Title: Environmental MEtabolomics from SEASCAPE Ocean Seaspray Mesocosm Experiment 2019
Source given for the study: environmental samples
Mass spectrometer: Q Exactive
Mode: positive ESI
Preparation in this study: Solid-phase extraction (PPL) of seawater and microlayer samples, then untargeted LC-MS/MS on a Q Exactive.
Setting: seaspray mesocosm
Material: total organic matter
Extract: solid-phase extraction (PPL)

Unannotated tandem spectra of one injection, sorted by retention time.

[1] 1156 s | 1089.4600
m/z|интенсивность
195.0628|39
281.0997|100
282.1032|47
295.1156|26
367.1364|64
368.1400|42
369.1410|19
381.1519|18
453.1730|21
454.1764|17

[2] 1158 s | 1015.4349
m/z|интенсивность
195.0628|34
209.0784|13
281.0995|100
295.1152|33
313.1258|18
367.1361|74
381.1519|30
399.1622|15
453.1732|29
467.1890|15

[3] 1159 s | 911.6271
m/z|интенсивность
351.8380|100

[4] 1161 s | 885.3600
m/z|интенсивность
195.0629|36
281.0996|100
282.1030|51
283.1051|26
367.1364|63
368.1398|56
369.1419|36
453.1730|25
454.1769|27
455.1789|24

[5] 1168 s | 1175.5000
m/z|интенсивность
195.0631|37
281.1000|100
282.1034|39
295.1158|23
367.1369|68
368.1402|44
369.1421|16
381.1523|20
453.1739|26
454.1769|19

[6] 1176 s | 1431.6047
m/z|интенсивность
195.0631|33
281.1001|100
295.1154|21
367.1372|98
381.1533|22
399.1701|8
453.1738|52
467.1885|12
539.2267|21
553.2443|7

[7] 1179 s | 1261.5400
m/z|интенсивность
195.0631|36
281.1001|100
282.1035|41
295.1155|20
367.1370|66
368.1402|41
369.1422|16
381.1529|17
453.1742|28
454.1771|20

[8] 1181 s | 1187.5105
m/z|интенсивность
195.0632|32
281.1001|100
295.1156|21
309.1319|11
367.1370|76
381.1523|19
395.1685|10
453.1740|34
467.1900|11
539.2104|14

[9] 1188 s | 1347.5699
m/z|интенсивность
195.0631|34
281.1001|100
282.1035|28
295.1165|14
367.1370|69
368.1409|27
381.1528|16
385.1465|11
453.1751|32
454.1765|13

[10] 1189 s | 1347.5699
m/z|интенсивность
195.0630|40
281.1001|100
282.1033|39
295.1159|21
367.1370|68
368.1400|41
369.1415|14
381.1538|17
453.1741|30
454.1768|21

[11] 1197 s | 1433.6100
m/z|интенсивность
195.0631|37
281.1000|100
282.1034|38
295.1157|17
367.1369|73
368.1403|42
369.1423|14
381.1527|15
453.1737|31
454.1770|21

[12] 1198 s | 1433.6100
m/z|интенсивность
195.0632|38
281.1002|100
282.1035|36
295.1162|16
367.1374|77
368.1400|38
369.1422|12
381.1513|16
453.1743|33
454.1769|19

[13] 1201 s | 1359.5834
m/z|интенсивность
195.0633|29
281.1003|100
295.1155|19
313.1270|7
367.1369|81
381.1516|17
399.1609|7
453.1740|41
467.1877|8
539.2128|17

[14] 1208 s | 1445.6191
m/z|интенсивность
195.0631|33
281.1000|100
295.1167|19
309.1311|8
367.1368|91
381.1524|18
395.1653|8
453.1736|44
467.1885|8
539.2102|16

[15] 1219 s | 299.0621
m/z|интенсивность
143.0858|100
145.1008|94
173.0957|76
197.1308|90
225.1632|96
239.1430|89
253.1593|71
253.1957|84
281.1899|87
284.1195|100

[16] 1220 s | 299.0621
m/z|интенсивность
145.1022|52
175.1132|49
183.1180|68
225.1298|46
225.1654|74
239.1449|100
239.1823|57
243.1408|49
253.1601|47
281.1926|51

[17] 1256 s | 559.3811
m/z|интенсивность
95.0854|71
105.9578|48
109.1015|89
133.1016|79
173.1314|100
230.8867|52
249.1281|54
511.1765|55

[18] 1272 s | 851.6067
m/z|интенсивность
161.9048|100
184.0718|91
231.9005|75
273.0693|71
299.1601|94
320.0496|75
458.4874|98
515.1321|70
521.1777|76
534.4377|77

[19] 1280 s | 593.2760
m/z|интенсивность
459.2191|2
460.2262|7
461.2331|8
492.2526|2
505.2391|3
533.1550|5
533.1918|12
533.2729|100
534.2763|18
565.2865|3

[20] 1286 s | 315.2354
m/z|интенсивность
69.0697|33
81.0696|31
83.0854|26
95.0852|47
97.1010|24
133.1012|43
135.1170|28
147.1167|37
287.1111|33
315.2363|100

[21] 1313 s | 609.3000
m/z|интенсивность
461.2281|8
462.2347|11
463.2400|9
547.2735|7
548.2916|25
549.1725|4
549.2111|12
549.2949|100
550.2987|8
577.2922|6

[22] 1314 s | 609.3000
m/z|интенсивность
461.2282|7
462.2339|11
463.2401|9
547.2682|6
548.2745|15
549.1712|5
549.2078|8
549.2767|100
577.2737|5
581.3071|3

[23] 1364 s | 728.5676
m/z|интенсивность
81.0321|6
86.0966|16
104.1078|12
122.0992|6
124.9998|9
184.0735|100
225.0220|7
232.2006|6
248.9423|7
691.9152|7

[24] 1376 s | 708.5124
m/z|интенсивность
144.1020|13
162.1130|5
227.2004|14
236.1496|100
428.3372|4
446.3482|15
454.3526|17
472.3635|46
474.3811|6
498.3798|8

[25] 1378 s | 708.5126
m/z|интенсивность
144.1020|13
227.2006|6
236.1496|100
439.2032|7
446.3476|15
454.3526|18
472.3636|51
474.3795|6
495.2664|18
498.3941|5

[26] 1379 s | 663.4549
m/z|интенсивность
307.1089|2
327.0788|4
383.1419|28
439.1291|3
439.1536|3
439.2043|79
495.1772|4
495.2060|6
495.2671|100
551.3301|6

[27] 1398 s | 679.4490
m/z|интенсивность
327.0788|16
383.1402|59
437.1869|46
439.2029|100
451.2105|8
455.1975|27
493.2511|90
495.2657|31
511.2599|59
549.3113|39

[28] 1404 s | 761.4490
m/z|интенсивность
184.0733|36
230.9934|12
236.1490|74
249.0038|16
285.2425|41
307.2264|15
325.2351|100
474.3888|11
498.3922|13
535.4330|66

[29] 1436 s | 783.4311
m/z|интенсивность
125.8763|3
270.9862|27
273.1801|20
288.9973|7
323.0440|3
329.0274|32
453.2914|6
488.7621|4
555.1503|10
555.2211|100

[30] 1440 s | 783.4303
m/z|интенсивность
270.9865|34
273.1812|18
283.9448|3
288.9969|8
307.2267|4
329.0285|29
453.2885|5
555.1519|8
555.2219|100
562.4551|3

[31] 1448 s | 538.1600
m/z|интенсивность
91.0574|27
149.0453|18
167.0558|56
169.0522|19
239.0956|12
299.0623|78
300.0632|40
301.0600|100
346.9746|31
361.0265|13

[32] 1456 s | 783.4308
m/z|интенсивность
56.0020|2
198.9637|4
270.9860|30
273.1800|19
288.9962|6
329.0284|33
453.2898|4
484.9930|3
555.1501|8
555.2207|100

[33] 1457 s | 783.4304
m/z|интенсивность
94.9306|2
270.9861|32
273.1799|19
288.9969|6
329.0278|32
453.2889|6
555.1515|8
555.2210|100
687.6987|4
690.4574|3

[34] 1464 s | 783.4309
m/z|интенсивность
76.0550|2
230.9910|2
254.7463|2
270.9865|25
273.1816|19
288.9969|7
329.0285|30
453.2916|4
555.1146|5
555.2220|100

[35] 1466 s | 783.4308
m/z|интенсивность
127.1238|4
263.1355|5
270.9859|27
273.1810|20
288.9995|5
329.0281|28
360.7098|3
453.2934|4
555.1545|13
555.2399|100

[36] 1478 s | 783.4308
m/z|интенсивность
108.0277|4
270.9862|29
273.1799|12
286.2482|3
288.9996|5
311.2630|5
329.0277|25
420.8217|4
555.1102|8
555.2219|100

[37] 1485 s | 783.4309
m/z|интенсивность
184.0733|4
270.9861|34
273.1802|23
274.1835|3
288.9969|7
329.0280|35
453.2819|5
555.2213|100
556.2245|24
783.4296|7

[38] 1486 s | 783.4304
m/z|интенсивность
270.9860|50
271.9892|10
273.1802|30
274.1834|15
288.9967|11
329.0280|45
330.0311|14
555.2210|90
556.2245|100
557.2222|22

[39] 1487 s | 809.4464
m/z|интенсивность
270.9861|63
273.1809|20
288.9974|12
299.1969|19
329.0283|69
555.1531|10
555.2221|100
556.2421|37
581.2560|57
582.2591|24

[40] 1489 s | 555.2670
m/z|интенсивность
142.9493|2
198.9745|100
216.9849|8
270.9867|8
288.9946|2
329.0279|15
463.2201|79
